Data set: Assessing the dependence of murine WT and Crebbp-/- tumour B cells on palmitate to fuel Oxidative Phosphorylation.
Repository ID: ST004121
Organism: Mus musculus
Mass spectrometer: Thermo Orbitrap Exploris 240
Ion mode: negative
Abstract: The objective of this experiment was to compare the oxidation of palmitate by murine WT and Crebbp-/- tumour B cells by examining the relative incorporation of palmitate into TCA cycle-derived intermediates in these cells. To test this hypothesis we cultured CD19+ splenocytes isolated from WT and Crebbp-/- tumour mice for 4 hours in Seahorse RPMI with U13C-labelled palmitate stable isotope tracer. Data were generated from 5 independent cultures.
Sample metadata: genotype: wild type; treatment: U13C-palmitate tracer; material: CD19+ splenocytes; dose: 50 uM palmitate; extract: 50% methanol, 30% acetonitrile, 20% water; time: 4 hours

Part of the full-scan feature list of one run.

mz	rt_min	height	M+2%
112.012	10.42	3.5e4	-
178.026	10.43	6.5e4	-
197.895	10.45	4.3e5	-
192.911	10.45	3.2e5	-
352.850	10.45	2.5e5	-
275.872	10.45	2.1e5	-
178.884	10.45	1.9e5	-
354.838	10.45	8.0e4	-
430.828	10.45	4.6e4	-
426.880	10.48	5.4e4	-
96.972	10.48	3.7e4	-
192.911	10.51	2.2e5	-
350.860	10.51	1.9e5	-
194.901	10.51	1.4e5	-
640.140	10.54	7.8e4	-
392.857	10.54	3.6e4	-
482.961	10.58	4.6e5	14
313.004	10.58	1.3e5	-
442.017	10.59	2.4e5	-
149.009	10.59	7.9e4	-
358.869	10.59	5.0e4	-
154.966	10.61	3.2e5	-
604.070	10.61	6.3e4	-
504.943	10.61	5.3e4	-
396.854	10.61	5.2e4	-
315.880	10.61	3.6e4	-
314.880	10.64	3.3e5	-
114.020	10.64	7.0e4	-
390.981	10.64	6.8e4	-
504.931	10.64	5.0e4	-
602.920	10.64	4.3e4	-
136.962	10.66	1.0e5	-
175.025	10.66	7.2e4	-
294.906	10.66	4.9e4	-
172.993	10.66	4.5e4	-
117.929	10.67	2.1e5	-
273.883	10.67	1.5e5	-
428.838	10.67	4.4e4	-
374.847	10.70	5.2e4	-
296.869	10.70	4.9e4	-
184.986	10.70	4.5e4	-
461.160	10.70	3.8e4	-
198.954	10.72	5.5e4	-
265.148	10.72	3.8e4	-
205.035	10.75	4.9e4	-
356.898	10.75	4.0e4	-
117.929	10.77	4.0e5	-
192.911	10.77	3.1e5	-
273.883	10.77	2.3e5	-
350.860	10.77	2.2e5	-
114.934	10.77	1.7e5	-
274.880	10.77	8.2e4	-
248.939	10.77	5.2e4	-
250.943	10.77	4.9e4	-
326.916	10.78	5.8e4	-
246.936	10.78	5.2e4	-
328.920	10.78	4.8e4	-
175.947	10.80	6.0e4	-
324.914	10.80	5.4e4	-
390.868	10.81	6.3e4	-
234.914	10.86	5.2e5	-
312.891	10.86	3.6e5	-
193.026	10.86	3.4e5	-
330.902	10.86	3.4e5	-
408.879	10.86	9.2e4	-
426.889	10.86	7.9e4	-
294.880	10.86	5.8e4	-
313.891	10.86	5.7e4	-
116.983	10.86	5.2e4	-
252.924	10.88	7.3e5	-
236.911	10.88	4.6e4	-
335.101	10.88	4.2e4	-
339.200	10.88	4.0e4	-
139.007	10.89	2.9e5	-
195.033	10.91	2.6e5	-
260.892	10.91	7.9e4	-
386.035	10.91	4.0e4	-
332.898	10.91	3.8e4	-
348.912	10.93	1.5e5	-
338.989	10.93	6.6e4	-
254.921	10.93	4.4e4	-
214.939	10.93	3.6e4	-
390.950	10.94	4.4e4	-
422.087	10.96	6.4e4	-
152.927	10.97	7.7e4	-
196.904	10.97	7.5e4	-
98.967	10.99	1.3e5	-
192.911	11.00	2.6e5	-
350.860	11.00	2.4e5	-
273.883	11.00	2.3e5	-
196.903	11.00	1.3e5	-
117.929	11.00	1.3e5	-
198.893	11.00	4.3e4	-
270.889	11.00	3.8e4	-
316.888	11.02	4.7e4	-
192.023	11.04	5.0e5	-
196.929	11.04	9.5e4	-
173.009	11.04	7.5e4	-
235.913	11.04	5.8e4	-
547.975	11.04	5.2e4	-
194.030	11.05	4.4e5	-
196.036	11.05	1.0e5	-
175.016	11.05	5.0e4	-
331.901	11.07	5.4e4	-
253.924	11.08	7.7e4	-
294.993	11.08	4.4e4	-
204.034	11.08	3.6e4	-
248.023	11.10	7.4e4	-
481.977	11.10	4.8e4	-
286.014	11.13	1.8e5	-
273.883	11.15	2.0e5	-
350.860	11.15	1.9e5	-
579.027	11.18	2.0e5	12
270.935	11.19	5.2e4	-
136.950	11.19	4.2e4	-
176.936	11.21	3.0e5	-
74.025	11.24	1.3e5	-
449.998	11.26	6.2e4	-
294.868	11.26	4.3e4	-
312.972	11.28	5.9e4	-
254.875	11.36	7.8e4	-
117.929	11.39	1.7e5	-
350.860	11.39	1.1e5	-
114.934	11.39	7.2e4	-
81.046	11.40	6.3e5	-
111.009	11.40	1.0e5	-
158.944	11.45	1.3e5	-
78.959	11.48	3.9e5	-
194.030	11.50	4.4e5	-
195.033	11.55	4.0e5	-
165.058	11.55	8.2e4	-
521.983	11.56	7.6e4	-
197.040	11.58	3.6e4	-
114.934	11.59	8.1e4	-
174.988	11.61	3.7e4	-
80.965	11.64	7.0e5	-
114.020	11.66	5.6e4	-
236.921	11.71	5.3e4	-
112.012	11.72	3.9e4	-
227.092	11.72	3.7e4	-
215.056	11.74	4.9e4	-
80.917	11.75	3.6e4	-
113.016	11.77	3.9e4	-
192.920	11.79	1.4e5	-
176.942	11.79	7.4e4	-
209.009	11.79	4.1e4	-
80.965	11.80	7.3e5	-
81.046	11.82	6.2e5	-
172.958	11.83	7.1e5	-
307.995	11.83	9.1e4	-
114.934	11.83	7.5e4	-
140.072	11.85	5.5e4	-
74.025	11.87	1.3e5	-
80.965	11.91	7.1e5	-
411.090	11.96	6.7e4	-
81.046	11.99	6.0e5	-
80.965	12.06	7.4e5	-
162.960	12.06	7.2e4	-
78.959	12.07	3.1e5	-
226.108	12.11	3.6e4	-
81.046	12.14	6.0e5	-
272.883	12.16	7.4e5	-
192.911	12.16	2.7e5	-
273.883	12.16	1.6e5	-
196.903	12.16	1.4e5	-
350.860	12.16	1.2e5	-
176.895	12.16	5.4e4	-
274.880	12.16	5.0e4	-
270.889	12.16	4.6e4	-
193.026	12.17	5.8e5	-
145.098	12.22	3.5e4	-
293.176	12.24	5.8e4	-
80.965	12.25	6.9e5	-
78.959	12.27	2.7e5	-
112.937	12.27	6.4e4	-
243.087	12.28	3.5e4	-
258.891	12.30	7.6e4	-
347.987	12.30	4.2e4	-
276.932	12.30	3.7e4	-
215.092	12.30	3.5e4	-
196.976	12.32	7.5e4	-
78.959	12.33	2.6e5	-
164.035	12.37	4.1e4	-
81.046	12.38	5.8e5	-
76.988	12.40	5.7e4	-
377.142	12.40	4.6e4	-
80.965	12.45	6.8e5	-
170.082	12.45	3.8e4	-
239.140	12.49	2.0e5	-
313.931	12.53	4.9e4	-
74.025	12.54	1.1e5	-
343.063	12.54	8.2e4	-
195.086	12.56	1.5e5	-
293.063	12.56	1.0e5	-
362.148	12.56	3.7e4	-
154.947	12.58	2.2e5	-
174.955	12.58	8.4e4	-
271.081	12.58	6.9e4	-
384.192	12.58	6.7e4	-
178.060	12.58	4.7e4	-
229.062	12.58	3.5e4	-
237.124	12.59	3.9e5	-
131.083	12.59	1.0e5	-
174.108	12.59	7.2e4	-
235.079	12.59	6.8e4	-
315.045	12.59	5.6e4	-
201.077	12.59	4.8e4	-
272.883	12.62	5.0e5	-
117.929	12.62	3.2e5	-
114.934	12.62	1.3e5	-
273.883	12.62	9.7e4	-
196.903	12.62	8.9e4	-
118.918	12.62	8.1e4	-
165.058	12.62	8.1e4	-
118.927	12.62	7.9e4	-
208.935	12.66	4.8e4	-
235.954	12.69	8.3e4	-
173.958	12.71	1.3e5	-
268.071	12.71	4.0e4	-
193.026	12.72	3.5e5	-
80.965	12.74	6.8e5	-
74.025	12.74	1.2e5	-
96.977	12.77	9.6e4	-
169.098	12.79	3.3e5	-
232.925	12.79	1.5e5	-
272.883	12.85	6.8e5	-
80.965	12.85	6.7e5	-
192.911	12.85	2.7e5	-
196.903	12.85	1.3e5	-
273.883	12.85	1.3e5	-
350.860	12.85	1.1e5	-
80.965	12.95	6.8e5	-
117.929	12.95	3.6e5	-
123.946	12.95	2.1e5	-
114.934	12.95	1.6e5	-
118.927	12.95	8.7e4	-
118.918	12.95	7.5e4	-
193.026	12.98	2.7e5	-
234.926	13.01	4.0e4	-
74.025	13.05	1.2e5	-
410.880	13.08	3.6e4	-
140.966	13.09	3.5e4	-
580.258	13.11	1.0e5	-
81.046	13.13	5.4e5	-
80.965	13.14	6.6e5	-
240.022	13.19	4.2e4	-
430.873	13.22	4.0e4	-
407.902	13.24	4.1e4	-
91.022	13.26	5.3e5	-
272.883	13.27	5.4e5	-
117.929	13.27	4.3e5	-
90.971	13.27	2.9e5	-
192.911	13.27	2.8e5	-
114.934	13.27	1.9e5	-
118.918	13.27	1.1e5	-
273.883	13.27	1.1e5	-
196.903	13.27	1.0e5	-
196.904	13.27	6.8e4	-
143.916	13.27	4.3e4	-
81.046	13.31	5.2e5	-
165.058	13.35	6.8e4	-
117.929	13.37	3.5e5	-
114.934	13.37	1.3e5	-
118.927	13.37	8.0e4	-
118.918	13.37	7.8e4	-
80.965	13.39	6.8e5	-
74.025	13.47	1.1e5	-
80.965	13.50	6.8e5	-
195.906	13.50	6.5e5	-
192.911	13.50	2.1e5	-
117.929	13.50	1.8e5	-
196.903	13.50	8.8e4	-
350.860	13.50	7.0e4	-
272.883	13.53	5.0e5	-
273.883	13.53	9.9e4	-
196.905	13.53	6.9e4	-
406.902	13.58	1.6e5	-
206.047	13.61	1.8e5	-
80.965	13.63	6.7e5	-
81.046	13.63	4.8e5	-
74.025	13.63	1.1e5	-
330.914	13.68	3.8e4	-
408.891	13.71	5.6e4	-
328.925	13.76	2.0e5	-
74.994	13.79	6.8e4	-
196.910	13.82	7.5e4	-
165.058	13.84	7.2e4	-
272.883	13.87	6.2e5	-
117.929	13.87	5.2e5	-
192.911	13.87	2.7e5	-
114.934	13.87	2.2e5	-
118.927	13.87	1.4e5	-
196.903	13.87	1.3e5	-
273.883	13.87	1.3e5	-
118.918	13.87	1.3e5	-
196.904	13.87	9.6e4	-
350.860	13.87	7.7e4	-
274.880	13.87	3.9e4	-
81.046	13.92	4.7e5	-
162.960	13.92	9.3e4	-
312.904	13.97	5.4e4	-
80.965	13.99	6.6e5	-
250.948	13.99	2.3e5	-
273.883	14.00	6.1e4	-
81.046	14.02	4.7e5	-
80.965	14.07	6.7e5	-
162.960	14.08	1.0e5	-
74.025	14.12	1.1e5	-
195.906	14.13	7.0e5	-
272.883	14.13	4.2e5	-
117.929	14.13	3.1e5	-
192.911	14.13	2.1e5	-
114.934	14.13	1.3e5	-
273.883	14.13	7.8e4	-
196.903	14.13	7.5e4	-
118.918	14.13	6.5e4	-
81.046	14.15	4.7e5	-
94.993	14.15	3.5e5	-
165.058	14.15	7.8e4	-
80.965	14.21	6.6e5	-
172.970	14.21	1.5e5	-
305.994	14.21	5.1e4	-
94.993	14.23	3.7e5	-
165.058	14.23	6.7e4	-
81.046	14.25	4.5e5	-
154.960	14.25	5.8e4	-
356.867	14.25	3.6e4	-
74.025	14.28	1.2e5	-
272.883	14.31	2.5e5	-
196.903	14.31	5.1e4	-
332.896	14.33	4.6e4	-
94.993	14.38	3.8e5	-
314.886	14.38	9.4e4	-
96.970	14.44	7.1e5	-
254.919	14.44	1.5e5	-
162.960	14.46	1.6e5	-
165.058	14.47	7.0e4	-
195.906	14.52	4.6e5	-
272.883	14.52	1.9e5	-
192.911	14.52	1.5e5	-
196.903	14.52	7.6e4	-
94.993	14.54	3.8e5	-
81.046	14.57	4.5e5	-
250.037	14.57	6.7e4	-
376.860	14.61	5.5e4	-
156.943	14.64	1.4e5	-
74.025	14.64	1.1e5	-
354.878	14.64	6.9e4	-
194.952	14.65	1.2e5	-
80.965	14.69	6.5e5	-
280.873	14.69	4.4e4	-
294.912	14.70	6.8e4	-
222.915	14.72	1.7e5	-
74.025	14.72	1.1e5	-
180.958	14.74	7.6e4	-
290.029	14.74	6.9e4	-
234.945	14.75	8.5e4	-
272.019	14.75	8.0e4	-
196.936	14.75	5.2e4	-
316.894	14.77	4.0e4	-
312.011	14.78	1.9e5	-
224.916	14.82	1.9e5	-
244.906	14.82	8.8e4	-
178.934	14.82	3.5e4	-
262.907	14.83	1.8e5	-
377.983	14.83	1.3e5	-
310.878	14.83	9.0e4	-
204.913	14.83	7.3e4	-
300.917	14.83	5.0e4	-
198.937	14.83	3.8e4	-
368.872	14.83	3.7e4	-
188.939	14.85	4.7e5	-
264.908	14.85	1.6e5	-
330.880	14.85	9.4e4	-
246.930	14.85	6.2e4	-
352.895	14.85	5.6e4	-
355.878	14.85	4.1e4	-
286.922	14.85	4.1e4	-
195.906	14.87	5.5e5	-
117.929	14.87	2.8e5	-
272.883	14.87	2.4e5	-
328.879	14.87	1.6e5	-
394.851	14.87	1.0e5	-
118.918	14.87	9.0e4	-
456.834	14.87	5.4e4	-
611.956	14.87	3.9e4	-
370.873	14.88	1.6e5	-
434.843	14.88	8.6e4	-
304.901	14.88	8.5e4	-
350.870	14.88	8.3e4	-
500.815	14.88	7.5e4	-
483.947	14.88	6.3e4	-
258.909	14.88	6.0e4	-
320.874	14.88	4.3e4	-
291.895	14.90	1.6e5	-
436.844	14.90	1.6e5	-
311.891	14.90	1.5e5	-
376.865	14.90	1.4e5	-
372.893	14.90	1.1e5	-
416.842	14.90	1.0e5	-
